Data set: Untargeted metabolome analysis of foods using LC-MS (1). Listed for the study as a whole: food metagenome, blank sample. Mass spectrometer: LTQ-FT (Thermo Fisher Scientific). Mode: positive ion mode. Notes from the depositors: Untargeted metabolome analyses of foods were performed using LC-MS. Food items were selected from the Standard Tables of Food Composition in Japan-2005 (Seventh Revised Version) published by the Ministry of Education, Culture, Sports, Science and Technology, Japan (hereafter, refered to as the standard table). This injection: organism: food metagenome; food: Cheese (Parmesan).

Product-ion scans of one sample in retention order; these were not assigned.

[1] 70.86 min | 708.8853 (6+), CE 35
(1940.951 100)
(976.904 85)
(1979.691 76)
(801.681 76)
(781.250 53)
(692.671 48)
(761.875 48)
(795.534 47)
(1991.827 46)
(1989.952 45)
(772.593 40)
(764.292 38)
(798.509 38)
(796.249 37)

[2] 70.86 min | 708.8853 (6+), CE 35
(781.437 100)
(801.687 86)
(1846.230 86)
(795.653 82)
(976.650 67)
(1001.221 62)
(1994.683 58)
(1998.738 50)
(951.852 39)
(1984.072 37)
(798.270 36)
(1989.913 28)
(1993.858 27)
(1918.520 25)

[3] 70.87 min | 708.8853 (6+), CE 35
(795.641 100)
(781.410 59)
(977.201 52)
(692.312 44)
(798.402 43)
(1928.984 39)
(801.787 39)
(761.723 32)
(1959.278 26)
(1001.330 24)
(682.138 23)
(686.577 23)
(952.219 23)
(698.435 20)

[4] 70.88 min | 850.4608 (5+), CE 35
(1988.257 100)
(1001.341 86)
(1973.930 64)
(1986.479 61)
(976.318 52)
(1957.545 45)
(1002.221 41)
(1950.689 34)
(1998.135 34)
(1977.878 30)
(941.508 24)
(996.736 22)
(1862.020 21)
(952.185 21)

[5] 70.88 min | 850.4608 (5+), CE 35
(976.623 100)
(1975.766 79)
(1001.215 64)
(1001.955 61)
(1991.719 38)
(1998.840 27)
(1969.930 26)
(951.687 25)
(882.662 21)
(1890.661 21)
(996.859 20)
(1956.462 17)
(997.538 16)
(801.884 15)

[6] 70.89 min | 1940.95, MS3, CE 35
(1909.611 100)
(1908.883 63)
(1932.580 53)
(1936.555 51)
(1925.350 42)
(1811.435 37)
(1835.069 35)
(1901.827 31)
(1890.373 25)
(1907.302 22)
(1913.358 20)
(1920.080 19)
(1865.485 17)
(1912.359 16)

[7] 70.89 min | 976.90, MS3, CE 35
(943.190 100)
(769.079 48)
(371.335 21)
(941.099 20)
(721.702 20)
(956.155 16)
(719.543 9)

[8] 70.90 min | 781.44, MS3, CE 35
(695.778 100)
(732.612 79)
(752.724 69)
(770.472 62)
(729.853 40)
(767.711 36)
(736.841 21)
(566.589 21)
(672.255 18)
(575.590 16)
(735.763 14)
(671.536 13)
(488.834 12)

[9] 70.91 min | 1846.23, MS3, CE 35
(1839.988 100)
(1723.989 26)
(1242.418 9)
(1830.553 7)
(1842.244 7)
(1819.648 6)

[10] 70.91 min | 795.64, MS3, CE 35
(756.134 100)
(772.739 63)
(785.159 54)
(757.202 47)
(780.264 27)
(586.366 25)
(751.135 25)
(677.517 21)
(778.829 21)
(621.484 21)
(782.154 17)
(557.010 17)
(551.623 15)
(553.164 12)

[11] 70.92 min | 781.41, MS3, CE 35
(770.727 100)
(706.408 29)
(744.234 27)
(694.296 25)
(736.928 16)
(723.573 15)
(752.664 13)
(631.675 11)
(697.543 11)
(732.868 11)
(772.078 11)
(718.100 9)
(767.657 7)
(345.984 6)

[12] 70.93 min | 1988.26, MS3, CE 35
(1968.427 100)
(1984.330 64)
(1974.378 51)
(1928.213 38)
(1930.345 35)
(1913.046 28)
(1975.020 28)
(1922.850 27)
(1953.829 22)
(1948.765 18)
(1962.825 16)
(1960.830 16)
(1929.673 14)
(1946.493 13)

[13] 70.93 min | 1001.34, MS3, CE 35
(911.232 100)
(952.052 61)
(940.601 60)
(908.016 59)
(976.498 56)
(318.595 47)
(919.825 41)
(956.712 36)
(784.411 33)
(422.433 31)
(939.833 20)
(409.237 11)
(882.635 9)
(904.338 8)

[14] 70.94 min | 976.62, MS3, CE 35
(898.709 100)
(951.680 77)
(950.349 52)
(595.532 49)
(462.409 46)
(760.799 33)
(940.667 32)
(809.213 22)
(734.985 15)
(626.636 10)
(900.915 8)

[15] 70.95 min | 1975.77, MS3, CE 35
(1971.751 100)
(1875.621 28)
(1951.487 19)
(1908.366 10)
(1954.313 8)
(1956.809 7)
(1958.549 7)
(1775.665 6)
(1928.705 6)
(1948.203 6)
(1957.427 5)
(1969.846 4)

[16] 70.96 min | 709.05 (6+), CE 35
(1981.587 100)
(801.836 56)
(1924.172 47)
(1991.648 44)
(795.423 40)
(692.177 36)
(796.120 34)
(1935.674 33)
(1982.778 31)
(781.506 31)
(798.309 27)
(1998.582 27)
(976.464 26)
(1001.337 23)

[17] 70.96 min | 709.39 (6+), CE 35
(801.424 100)
(795.561 90)
(976.531 89)
(1952.051 73)
(1001.468 64)
(798.719 57)
(1965.111 52)
(761.742 51)
(827.823 50)
(764.549 43)
(951.863 42)
(796.277 40)
(1989.506 38)
(802.227 38)

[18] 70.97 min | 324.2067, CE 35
(268.228 100)

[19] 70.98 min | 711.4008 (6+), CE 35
(1997.752 100)
(1894.766 91)
(1966.638 57)
(1974.442 44)
(1939.934 32)
(1922.434 31)
(980.395 27)
(1983.898 24)
(1999.947 23)
(784.461 20)
(804.704 20)
(701.931 17)
(701.271 17)
(1981.376 16)

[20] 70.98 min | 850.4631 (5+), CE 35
(1969.251 100)
(1001.446 85)
(951.679 38)
(1989.460 35)
(976.427 34)
(1952.709 21)
(1881.355 17)
(1994.491 15)
(1920.065 14)
(1982.993 13)
(996.837 11)
(1992.814 11)
(1002.577 11)
(1301.496 9)

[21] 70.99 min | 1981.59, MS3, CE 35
(1969.065 100)
(1926.544 54)
(1964.515 46)
(1929.305 25)
(1912.765 17)
(1978.906 9)
(1961.027 9)
(1900.639 9)
(1956.657 8)
(1976.641 7)
(1876.059 7)
(1954.052 7)
(1943.865 7)
(1935.938 7)

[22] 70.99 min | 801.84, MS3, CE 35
(761.821 100)
(782.243 82)
(721.825 68)
(549.179 56)
(749.224 48)
(551.118 48)
(790.678 43)
(569.076 41)
(474.595 22)
(791.423 20)
(606.989 17)
(699.021 17)
(327.163 14)
(722.463 12)

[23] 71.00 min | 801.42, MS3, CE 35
(782.477 100)
(783.110 90)
(781.553 54)
(424.362 31)
(775.509 15)
(361.132 12)

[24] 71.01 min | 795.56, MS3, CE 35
(755.887 100)
(671.171 67)
(782.869 38)
(698.154 20)
(642.174 18)
(621.104 7)
(467.516 5)
(638.080 5)

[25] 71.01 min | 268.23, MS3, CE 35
(212.127 100)
(252.191 5)

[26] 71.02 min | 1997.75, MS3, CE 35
(1994.424 100)
(1941.958 59)
(1957.423 31)
(1955.108 23)
(1947.903 18)
(1969.481 17)
(1963.721 16)
(1986.513 16)
(1989.941 13)
(1860.710 12)
(1928.557 11)
(1989.176 10)
(1983.005 10)
(1995.135 10)

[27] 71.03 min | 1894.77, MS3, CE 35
(1891.809 100)
(1875.698 77)
(1862.476 49)
(1876.604 46)
(1872.257 43)
(1869.537 42)
(1881.123 29)
(1883.721 25)
(1864.617 24)
(1880.263 20)
(1887.747 17)
(1855.974 14)
(1878.057 13)
(1825.615 12)

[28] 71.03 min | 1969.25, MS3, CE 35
(1960.723 100)
(1943.874 50)
(1938.350 38)
(1935.286 34)
(1949.049 30)
(1965.460 26)
(1875.642 25)
(1930.134 24)
(1905.461 22)
(1958.475 22)
(1916.154 19)
(1883.049 19)
(1964.456 18)
(1860.404 17)

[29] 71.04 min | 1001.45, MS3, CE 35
(903.613 100)
(964.192 69)
(910.692 64)
(952.021 51)
(976.895 51)
(876.234 34)
(640.475 33)
(809.756 29)
(950.136 28)
(401.338 17)
(296.189 16)
(756.437 14)
(947.864 13)
(968.168 12)

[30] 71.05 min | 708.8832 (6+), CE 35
(1983.718 100)
(781.359 98)
(976.428 84)
(784.141 48)
(1922.210 46)
(795.839 43)
(798.390 41)
(801.388 38)
(951.953 37)
(692.438 37)
(792.590 35)
(764.372 35)
(794.957 32)
(1001.038 29)

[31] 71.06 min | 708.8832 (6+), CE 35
(795.610 100)
(781.537 62)
(802.037 49)
(976.386 48)
(1974.086 36)
(977.149 33)
(827.780 33)
(1994.678 32)
(776.047 27)
(786.850 27)
(687.141 26)
(764.296 25)
(865.127 25)
(1969.865 22)

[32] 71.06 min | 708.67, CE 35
(692.173 100)
(686.558 90)
(689.050 52)
(593.152 51)
(674.560 50)
(671.734 44)
(677.054 43)
(697.072 36)
(692.800 36)
(695.950 34)
(677.848 26)
(663.425 26)
(683.163 26)
(630.646 25)

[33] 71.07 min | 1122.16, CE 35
(1049.337 100)
(731.731 55)
(1092.413 47)
(911.865 45)
(1008.515 43)
(1040.595 38)
(597.083 37)
(1016.717 34)
(965.152 34)
(898.691 26)
(1057.410 24)
(1060.738 23)
(1103.948 23)
(932.807 20)

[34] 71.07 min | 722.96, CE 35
(689.194 100)
(696.403 49)
(703.048 38)
(703.989 31)
(708.068 29)
(684.108 26)
(709.031 20)
(406.825 19)
(590.579 18)
(587.473 17)
(667.249 12)
(711.356 11)
(710.590 11)
(716.811 10)

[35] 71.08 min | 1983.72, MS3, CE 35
(1956.266 100)
(1944.737 50)
(1900.384 20)
(1977.803 18)
(1955.526 15)
(1931.809 12)
(1898.119 12)
(1930.845 11)
(1957.077 8)
(1937.615 8)
(1879.809 7)
(1965.629 7)
(1964.849 7)
(1973.928 6)

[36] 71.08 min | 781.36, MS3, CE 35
(765.873 100)
(754.135 78)
(627.475 56)
(770.612 54)
(734.488 41)
(669.632 29)
(696.649 24)
(533.076 22)
(773.935 20)
(662.142 18)
(732.104 18)
(544.783 15)
(338.089 5)

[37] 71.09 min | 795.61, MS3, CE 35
(755.921 100)
(746.749 98)
(752.348 81)
(717.475 47)
(568.660 24)
(319.131 13)

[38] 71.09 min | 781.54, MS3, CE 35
(732.122 100)
(761.811 78)
(771.306 70)
(769.847 60)
(594.620 57)
(754.510 57)
(706.703 55)
(723.412 31)
(768.585 24)
(280.295 22)
(727.557 17)
(465.481 10)
(332.354 10)

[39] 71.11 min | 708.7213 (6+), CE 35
(1967.055 100)
(976.452 90)
(795.708 79)
(1996.474 72)
(1913.070 64)
(764.345 62)
(798.353 62)
(781.848 60)
(1992.384 60)
(1001.459 49)
(781.164 48)
(692.332 44)
(677.196 39)
(786.836 36)

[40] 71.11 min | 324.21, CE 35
(268.161 100)

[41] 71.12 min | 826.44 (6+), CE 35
(1942.993 100)
(954.495 45)
(937.365 40)
(896.715 37)
(1991.223 34)
(755.906 32)
(916.805 28)
(795.607 28)
(815.599 28)
(816.207 26)
(813.226 24)
(1984.623 23)
(1936.895 22)
(786.598 22)

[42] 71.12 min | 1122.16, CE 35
(1008.450 100)
(1064.094 62)
(990.234 59)
(898.806 41)
(1073.289 35)
(1092.458 29)
(986.996 28)
(1094.375 26)
(1037.944 25)
(1060.099 23)
(1095.535 21)
(1076.771 20)
(1026.175 20)
(1074.060 18)

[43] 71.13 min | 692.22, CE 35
(649.141 100)
(673.515 83)
(683.422 64)
(651.573 58)
(666.966 58)
(630.453 57)
(646.488 56)
(670.513 50)
(621.404 49)
(632.894 43)
(674.220 37)
(668.200 36)
(602.017 36)
(589.044 34)

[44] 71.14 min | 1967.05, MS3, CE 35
(1938.622 100)
(1949.093 88)
(1887.879 88)
(1944.067 70)
(1923.701 67)
(1906.158 40)
(1934.489 36)
(1965.031 34)
(1930.579 33)
(1955.426 31)
(1941.841 30)
(1953.537 30)
(1963.928 24)
(1936.078 24)

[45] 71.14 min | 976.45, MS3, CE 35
(915.181 100)
(928.704 52)
(949.646 48)
(872.065 46)
(842.238 45)
(916.150 40)
(958.504 36)
(840.822 29)
(938.757 25)
(952.342 25)
(719.882 21)
(662.806 16)
(839.018 11)
(825.557 8)

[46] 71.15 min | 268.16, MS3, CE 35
(212.074 100)
(252.135 5)

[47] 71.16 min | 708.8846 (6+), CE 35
(1996.204 100)
(1999.038 95)
(795.497 86)
(802.000 67)
(976.523 63)
(692.324 56)
(1001.257 56)
(764.286 50)
(747.586 44)
(798.745 42)
(1997.296 38)
(781.263 37)
(761.739 36)
(781.887 33)

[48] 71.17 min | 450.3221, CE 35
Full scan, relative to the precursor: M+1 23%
(432.171 100)
(414.350 70)
(357.326 8)

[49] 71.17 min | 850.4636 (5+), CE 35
(1001.346 100)
(1977.674 62)
(976.599 54)
(1002.336 32)
(1886.162 32)
(951.737 32)
(1968.279 31)
(1991.358 28)
(1986.701 21)
(1994.966 21)
(1912.274 20)
(941.526 20)
(883.239 15)
(1934.888 14)

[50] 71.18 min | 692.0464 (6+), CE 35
(781.599 100)
(1960.367 65)
(1998.553 62)
(1975.046 59)
(778.614 49)
(807.824 46)
(782.329 42)
(777.910 42)
(673.534 29)
(733.318 28)
(753.221 26)
(756.569 25)
(667.468 24)
(1992.328 23)

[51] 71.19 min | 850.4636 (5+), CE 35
(1991.216 100)
(1909.933 79)
(976.680 46)
(1001.253 38)
(1837.361 37)
(1989.704 35)
(1965.896 35)
(1913.396 33)
(1995.435 28)
(1997.730 26)
(1001.880 26)
(1905.563 18)
(1986.291 18)
(1982.250 17)

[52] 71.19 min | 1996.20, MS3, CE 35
(1936.172 100)
(1990.549 89)
(1988.558 81)
(1971.861 36)
(1921.029 16)
(1976.763 16)
(1940.105 15)
(1935.097 15)
(1987.452 15)
(1967.812 13)
(1931.774 11)
(1981.768 11)
(1982.770 11)
(1938.176 10)

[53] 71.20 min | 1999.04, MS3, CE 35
(1994.051 100)
(1978.546 52)
(1995.104 37)
(1991.571 29)
(1963.651 18)
(1962.840 15)
(1957.187 14)
(1985.433 11)
(1988.462 8)
(1920.400 7)
(1947.339 7)
(1926.940 7)
(1984.225 7)
(1981.656 5)

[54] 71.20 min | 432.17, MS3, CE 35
(414.423 100)

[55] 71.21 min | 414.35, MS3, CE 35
(339.279 100)
(321.148 32)
(396.565 16)
(215.235 12)
(292.266 7)
(304.076 7)
(297.364 6)
(318.255 5)
(243.280 5)
(372.327 4)
(265.792 4)

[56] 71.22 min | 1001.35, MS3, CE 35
(976.628 100)
(920.009 64)
(977.418 63)
(818.649 59)
(946.806 52)
(931.760 50)
(941.037 31)
(680.359 28)
(906.495 26)
(960.153 26)
(956.502 25)
(697.218 22)
(942.896 18)
(711.517 11)

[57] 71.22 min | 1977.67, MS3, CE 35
(1963.408 100)
(1926.015 20)
(1920.902 14)
(1902.567 14)
(1952.323 12)
(1899.233 9)
(1830.627 9)
(1882.028 6)
(1912.649 6)
(1950.416 6)
(1908.822 5)
(1906.624 5)
(1958.290 4)
(1965.735 4)

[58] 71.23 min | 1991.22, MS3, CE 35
(1976.146 100)
(1848.350 48)
(1975.069 38)
(1954.387 30)
(1931.344 26)
(1972.791 26)
(1965.934 22)
(1958.853 21)
(1960.635 16)
(1940.517 12)
(1989.365 11)
(1963.047 10)
(1967.098 10)
(1977.067 10)

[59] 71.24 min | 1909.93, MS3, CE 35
(1890.915 100)
(1833.228 15)
(1069.652 11)
(1846.481 8)
(1899.634 8)
(1771.597 8)
(1892.580 7)
(1837.825 7)
(1876.726 7)
(1867.946 6)
(1907.489 6)
(1905.124 5)
(1850.063 5)
(1505.481 4)

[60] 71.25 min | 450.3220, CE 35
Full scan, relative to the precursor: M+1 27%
(432.210 100)
(414.330 79)
(357.390 10)

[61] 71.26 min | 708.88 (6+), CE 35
(1984.452 100)
(1977.454 66)
(795.638 51)
(781.414 43)
(976.665 37)
(1960.778 34)
(1001.390 33)
(1942.348 31)
(798.636 28)
(692.118 27)
(1975.351 26)
(1957.855 24)
(764.116 23)
(1939.533 22)

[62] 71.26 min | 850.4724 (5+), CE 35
(976.686 100)
(1001.205 88)
(1002.079 72)
(1995.058 51)
(952.160 37)
(951.551 36)
(1999.842 27)
(827.469 24)
(996.998 18)
(1985.797 17)
(1989.946 17)
(919.585 17)
(828.338 16)
(882.805 15)

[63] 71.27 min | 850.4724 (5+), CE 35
(976.669 100)
(1975.496 97)
(1001.472 90)
(1969.304 65)
(1970.034 44)
(951.763 35)
(1977.136 27)
(1999.555 26)
(1996.012 23)
(1961.247 22)
(997.536 21)
(1970.903 21)
(829.367 21)
(1956.853 17)

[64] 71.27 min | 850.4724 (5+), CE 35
(976.570 100)
(1001.351 96)
(1991.399 55)
(1988.936 53)
(1955.448 45)
(951.712 34)
(1962.316 30)
(1995.887 29)
(1992.547 25)
(1944.940 23)
(952.337 22)
(997.445 22)
(919.284 21)
(1998.188 20)

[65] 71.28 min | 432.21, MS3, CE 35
(414.345 100)

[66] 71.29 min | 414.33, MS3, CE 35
(339.299 100)
(321.191 39)
(266.088 13)
(215.092 9)
(211.214 8)
(231.217 8)
(278.224 7)
(304.059 6)
(396.486 5)
(228.991 5)
(257.247 4)
(212.212 4)

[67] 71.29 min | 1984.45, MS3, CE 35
(1974.352 100)
(1960.407 81)
(1903.579 66)
(1950.135 52)
(1934.352 27)
(1975.890 21)
(1970.112 17)
(1962.984 15)
(1883.726 14)
(1958.228 10)
(1968.943 8)
(1955.584 7)
(1959.757 7)
(1979.402 7)

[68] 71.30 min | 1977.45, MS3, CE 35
(1966.910 100)
(1962.870 99)
(1915.375 73)
(1936.511 40)
(1933.440 28)
(1959.618 24)
(1885.957 23)
(1904.304 17)
(1896.739 13)
(1919.169 13)
(1906.316 11)
(1953.922 11)
(1887.334 9)
(1922.723 9)

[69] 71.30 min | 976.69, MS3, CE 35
(842.134 100)
(828.482 88)
(907.202 84)
(952.154 56)
(896.640 53)
(860.986 48)
(963.533 47)
(784.639 47)
(783.634 42)
(844.004 41)
(808.342 37)
(905.481 35)
(932.463 28)
(700.022 26)

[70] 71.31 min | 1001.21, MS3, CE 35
(944.682 100)
(985.289 99)
(398.110 53)
(938.509 39)
(880.037 38)
(897.417 34)
(771.150 29)
(965.748 28)
(973.682 28)
(682.366 22)

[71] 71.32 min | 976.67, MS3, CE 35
(951.899 100)
(965.531 96)
(850.999 92)
(961.138 84)
(883.107 83)
(912.987 80)
(940.986 67)
(934.971 46)
(962.144 40)
(323.891 31)
(605.762 29)
(914.021 24)
(907.604 23)
(933.120 22)

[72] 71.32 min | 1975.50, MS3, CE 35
(1971.007 100)
(1961.947 89)
(1938.876 59)
(1927.214 42)
(1945.268 41)
(1964.396 41)
(1841.884 32)
(1905.457 29)
(1970.281 27)
(1967.958 25)
(1916.311 22)
(1900.415 15)
(1925.421 14)
(1969.633 14)

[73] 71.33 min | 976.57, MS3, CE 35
(856.678 100)
(878.537 88)
(873.628 70)
(915.190 60)
(922.652 47)
(931.762 43)
(442.060 39)
(939.901 28)
(845.321 21)
(726.548 18)
(545.860 15)
(588.492 14)
(940.980 14)
(496.219 12)

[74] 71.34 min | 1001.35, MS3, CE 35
(977.061 100)
(972.124 80)
(985.579 80)
(859.981 79)
(942.433 64)
(903.448 63)
(983.230 33)
(827.868 29)
(962.865 24)
(662.380 23)
(719.312 22)
(547.988 19)
(784.015 18)
(956.779 18)

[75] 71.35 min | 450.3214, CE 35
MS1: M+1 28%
(432.324 100)
(414.312 80)
(357.387 11)

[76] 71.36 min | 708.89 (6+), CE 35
(1985.756 100)
(1917.901 58)
(795.435 50)
(781.289 32)
(1981.650 30)
(827.813 26)
(1989.255 25)
(1001.397 24)
(801.915 24)
(782.038 21)
(674.863 21)
(1980.003 21)
(1949.651 18)
(1962.824 18)

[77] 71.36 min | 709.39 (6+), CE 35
(1981.796 100)
(1999.489 94)
(795.861 62)
(781.366 57)
(976.678 51)
(802.116 49)
(1915.595 35)
(1964.703 27)
(801.249 26)
(1001.196 25)
(952.016 24)
(798.227 23)
(692.225 22)
(689.518 20)

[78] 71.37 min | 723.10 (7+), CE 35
(1981.928 100)
(812.857 72)
(1968.942 67)
(812.256 45)
(1994.527 42)
(781.343 42)
(1946.305 35)
(798.253 30)
(696.749 28)
(1927.174 26)
(691.204 26)
(809.255 25)
(1933.086 23)
(1877.537 23)

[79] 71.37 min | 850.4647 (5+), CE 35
(1996.455 100)
(1001.334 35)
(976.722 33)
(1999.762 24)
(1976.224 19)
(1987.888 15)
(1984.132 13)
(1906.504 11)
(1931.836 8)
(997.277 8)
(1960.080 7)
(1969.056 7)
(971.856 6)
(1002.218 6)

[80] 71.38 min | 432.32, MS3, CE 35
(414.308 100)

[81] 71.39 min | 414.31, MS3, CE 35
(339.412 100)
(321.373 45)
(396.217 16)
(266.232 7)
(203.084 6)
(229.055 5)
(278.305 4)
(217.055 4)

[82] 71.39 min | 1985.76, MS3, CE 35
(1928.385 100)
(1932.151 94)
(1970.082 84)
(1980.963 64)
(1966.097 54)
(1936.544 50)
(1968.745 48)
(1941.133 46)
(1947.830 33)
(1948.930 33)
(1867.502 16)
(1944.888 16)
(1963.833 14)
(1900.332 13)

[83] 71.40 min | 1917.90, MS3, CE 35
(1899.978 100)
(1892.996 82)
(1863.658 60)
(1876.666 20)
(1912.181 16)
(1906.215 14)
(1874.720 13)
(1903.782 9)
(1878.306 9)
(1803.008 9)
(1845.266 7)
(1846.133 7)
(1877.422 7)
(1706.945 6)

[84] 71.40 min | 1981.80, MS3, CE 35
(1955.198 100)
(1938.718 43)
(1909.140 24)
(1978.183 16)
(1972.152 14)
(1946.408 14)
(1948.795 9)
(1949.656 9)
(1943.648 9)
(1904.998 7)
(1965.462 7)
(1975.617 7)
(1906.410 6)
(1947.213 6)

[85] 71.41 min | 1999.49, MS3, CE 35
(1981.643 100)
(1996.578 94)
(1976.322 79)
(1969.022 78)
(1861.446 71)
(1926.651 67)
(1951.283 63)
(1975.106 40)
(1985.522 38)
(1990.771 37)
(1919.851 34)
(1984.490 34)
(1971.990 31)
(1902.510 30)

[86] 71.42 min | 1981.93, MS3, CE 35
(1977.612 100)
(1974.575 32)
(1962.668 28)
(1943.204 20)
(1968.831 20)
(1966.230 15)
(1952.852 12)
(1952.173 12)
(1970.744 11)
(1889.318 9)
(1967.728 8)
(1954.787 7)
(1975.592 6)
(1929.731 5)

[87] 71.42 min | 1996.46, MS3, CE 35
(1945.573 100)
(1978.922 66)
(1977.958 62)
(1962.177 58)
(1994.413 45)
(1957.118 34)
(1981.637 29)
(1943.696 24)
(1964.918 22)
(1925.497 20)
(1933.679 17)
(1955.859 17)
(1912.950 16)
(1962.809 16)

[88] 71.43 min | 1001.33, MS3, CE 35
(981.873 100)
(923.858 81)
(919.591 56)
(826.030 47)
(877.497 34)
(728.505 21)
(922.953 20)
(736.737 18)
(930.943 16)
(663.594 16)
(760.795 14)
(418.566 10)
(643.415 10)
(795.515 7)

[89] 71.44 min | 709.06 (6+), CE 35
(1990.243 100)
(1944.616 89)
(976.529 83)
(798.354 80)
(761.613 74)
(1994.638 73)
(781.057 71)
(795.535 70)
(665.241 67)
(692.351 54)
(1980.769 53)
(787.428 52)
(1962.490 47)
(828.121 47)

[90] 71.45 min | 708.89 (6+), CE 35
(781.354 100)
(1987.148 58)
(692.280 51)
(795.581 49)
(798.136 48)
(801.746 40)
(1996.721 40)
(764.263 40)
(1982.552 38)
(1994.846 37)
(686.391 35)
(976.229 35)
(1910.995 35)
(697.375 34)

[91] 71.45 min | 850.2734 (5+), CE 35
(1001.327 100)
(976.666 68)
(1981.215 38)
(1882.200 35)
(1002.219 27)
(1984.664 24)
(1968.763 23)
(1991.433 22)
(1988.232 19)
(1997.605 19)
(1977.139 18)
(996.968 18)
(941.288 17)
(1989.932 16)
